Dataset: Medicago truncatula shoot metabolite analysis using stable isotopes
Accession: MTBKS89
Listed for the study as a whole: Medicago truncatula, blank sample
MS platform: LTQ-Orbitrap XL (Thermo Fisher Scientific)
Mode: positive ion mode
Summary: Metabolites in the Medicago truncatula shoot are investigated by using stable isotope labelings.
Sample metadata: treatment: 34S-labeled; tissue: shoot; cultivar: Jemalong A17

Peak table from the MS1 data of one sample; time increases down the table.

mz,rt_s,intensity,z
404.155,1423,1.9e5,-
174.031,1423,1.8e5,-
1137.569,1423,1.5e5,1
598.215,1423,1.4e5,-
375.050,1423,1.3e5,-
619.135,1423,1.3e5,-
336.155,1423,1.2e5,-
292.095,1423,1.2e5,-
433.169,1425,3.5e5,-
507.079,1425,2.8e5,2
428.213,1425,2.5e5,-
108.356,1425,1.7e5,-
393.176,1425,1.2e5,-
652.124,1425,1.2e5,-
763.292,1425,1.1e5,-
997.186,1425,1.0e5,1
371.206,1427,6.2e5,1
473.202,1427,5.4e5,1
207.138,1427,4.2e5,1
209.154,1427,3.1e5,1
495.184,1427,3.1e5,1
225.149,1427,2.0e5,-
393.188,1427,1.7e5,-
425.202,1427,1.6e5,-
276.591,1427,1.3e5,-
172.133,1427,1.2e5,-
105.022,1427,1.0e5,-
191.143,1427,1.0e5,-
492.074,1429,2.0e5,2
556.193,1429,1.8e5,1
961.224,1431,4.7e5,1
607.332,1431,1.2e5,1
931.214,1433,2.0e5,1
512.203,1433,1.6e5,1
208.097,1433,1.3e5,-
475.217,1433,1.2e5,-
1253.580,1433,1.2e5,1
608.291,1433,1.2e5,-
492.244,1436,3.2e5,1
609.255,1436,2.9e5,1
398.202,1436,2.5e5,-
975.480,1436,1.9e5,-
363.165,1436,1.9e5,-
345.154,1436,1.6e5,-
497.199,1436,1.6e5,1
254.066,1436,1.5e5,-
712.288,1436,1.4e5,2
535.326,1436,1.3e5,-
521.332,1436,1.2e5,-
403.157,1436,1.2e5,-
175.148,1438,5.1e5,1
723.287,1438,4.1e5,1
458.238,1438,3.7e5,1
373.222,1438,3.5e5,-
319.102,1438,1.3e5,-
505.134,1438,1.0e5,-
516.198,1440,1.0e5,-
682.261,1443,3.1e5,1
713.303,1443,2.8e5,1
533.129,1443,2.4e5,-
412.218,1443,2.3e5,1
987.443,1443,2.0e5,1
405.129,1443,1.5e5,-
679.297,1443,1.4e5,-
704.243,1443,1.2e5,-
395.191,1445,3.7e5,1
377.181,1445,3.0e5,1
193.159,1445,2.9e5,-
563.140,1445,2.1e5,1
417.173,1445,1.7e5,1
359.170,1445,1.2e5,-
346.045,1445,9.8e4,-
205.044,1447,4.7e5,2
542.213,1447,4.7e5,1
335.113,1447,1.5e5,-
409.081,1447,1.1e5,-
377.134,1449,6.5e5,1
973.464,1449,6.4e5,1
1105.506,1449,3.9e5,1
1121.538,1449,2.6e5,1
1135.553,1449,2.4e5,1
572.230,1449,1.9e5,2
519.332,1449,1.8e5,1
681.385,1449,1.8e5,1
357.142,1449,1.5e5,-
182.081,1449,1.2e5,-
303.134,1449,9.8e4,-
1253.580,1451,5.7e5,1
646.267,1451,4.4e5,2
799.171,1451,4.0e5,1
783.177,1451,2.9e5,1
1270.607,1451,2.8e5,1
843.437,1451,1.4e5,-
1275.562,1451,1.0e5,1
253.143,1453,5.1e5,1
271.154,1453,3.1e5,1
712.271,1453,1.9e5,1
724.338,1453,1.6e5,1
184.573,1453,1.3e5,-
748.323,1453,1.1e5,-
334.222,1453,1.0e5,-
436.218,1455,2.3e5,-
727.293,1455,1.4e5,2
1108.553,1457,3.4e5,-
785.192,1457,1.2e5,-
592.202,1457,1.1e5,-
1091.527,1460,3.7e5,1
711.279,1460,1.3e5,2
457.155,1460,1.2e5,-
417.175,1460,1.1e5,-
499.202,1462,6.0e5,1
1121.537,1462,5.2e5,1
572.291,1462,4.8e5,1
1138.564,1462,2.7e5,1
577.247,1462,2.6e5,-
473.202,1462,2.4e5,1
843.437,1462,2.1e5,1
580.246,1462,1.9e5,-
481.264,1462,1.9e5,1
490.228,1462,1.8e5,1
1415.632,1462,1.8e5,1
297.109,1462,1.5e5,-
684.250,1462,1.3e5,-
562.192,1464,5.1e5,1
1121.573,1464,4.1e5,1
410.144,1464,3.1e5,-
723.287,1464,2.7e5,1
705.276,1464,2.5e5,1
377.180,1464,2.1e5,1
427.171,1464,1.6e5,-
533.129,1466,1.3e5,-
548.200,1468,6.2e5,1
303.099,1468,3.7e5,2
974.894,1468,1.5e5,2
542.213,1468,1.2e5,-
735.255,1470,4.5e5,1
519.331,1470,3.2e5,1
603.213,1470,2.1e5,-
431.188,1470,1.3e5,1
720.776,1470,1.1e5,2
426.233,1470,1.1e5,-
473.326,1470,9.6e4,-
586.203,1472,5.9e5,1
867.297,1472,4.2e5,1
1386.123,1472,3.5e5,1
1061.516,1472,3.5e5,1
1407.603,1472,2.6e5,1
929.474,1472,1.8e5,1
153.958,1472,1.6e5,-
501.321,1472,1.3e5,1
402.176,1472,1.2e5,-
704.299,1472,1.1e5,2
154.070,1472,1.1e5,-
975.480,1472,1.1e5,1
1319.600,1472,9.8e4,2
341.138,1474,3.8e5,1
624.228,1474,3.0e5,1
311.128,1474,1.5e5,-
455.315,1474,1.4e5,1
459.222,1474,1.3e5,-
697.308,1477,3.2e5,1
247.108,1477,1.6e5,-
282.097,1477,1.4e5,-
572.230,1477,1.1e5,2
955.453,1477,1.0e5,-
606.275,1477,9.4e4,-
488.270,1479,6.2e5,1
727.293,1479,3.2e5,2
1415.632,1479,3.0e5,-
493.225,1479,1.6e5,-
608.200,1479,1.5e5,-
558.276,1481,5.3e5,1
368.191,1481,3.2e5,-
373.147,1481,1.9e5,-
215.573,1481,1.7e5,-
563.231,1481,1.5e5,-
481.192,1483,3.5e5,1
175.148,1483,3.1e5,-
743.314,1483,2.9e5,1
481.204,1483,2.8e5,1
593.212,1483,2.6e5,-
712.272,1483,2.4e5,1
665.282,1483,2.4e5,1
473.202,1483,1.6e5,-
161.154,1483,1.5e5,-
490.228,1483,1.4e5,-
231.050,1483,1.2e5,-
516.208,1483,1.1e5,-
317.123,1483,1.1e5,-
734.253,1483,1.1e5,-
599.229,1483,1.1e5,-
569.280,1483,1.1e5,-
915.362,1483,1.0e5,-
395.118,1483,1.0e5,-
1028.491,1485,2.5e5,1
525.209,1485,1.3e5,2
450.197,1485,1.2e5,-
447.092,1487,5.9e5,1
647.270,1487,3.1e5,1
681.385,1487,1.3e5,1
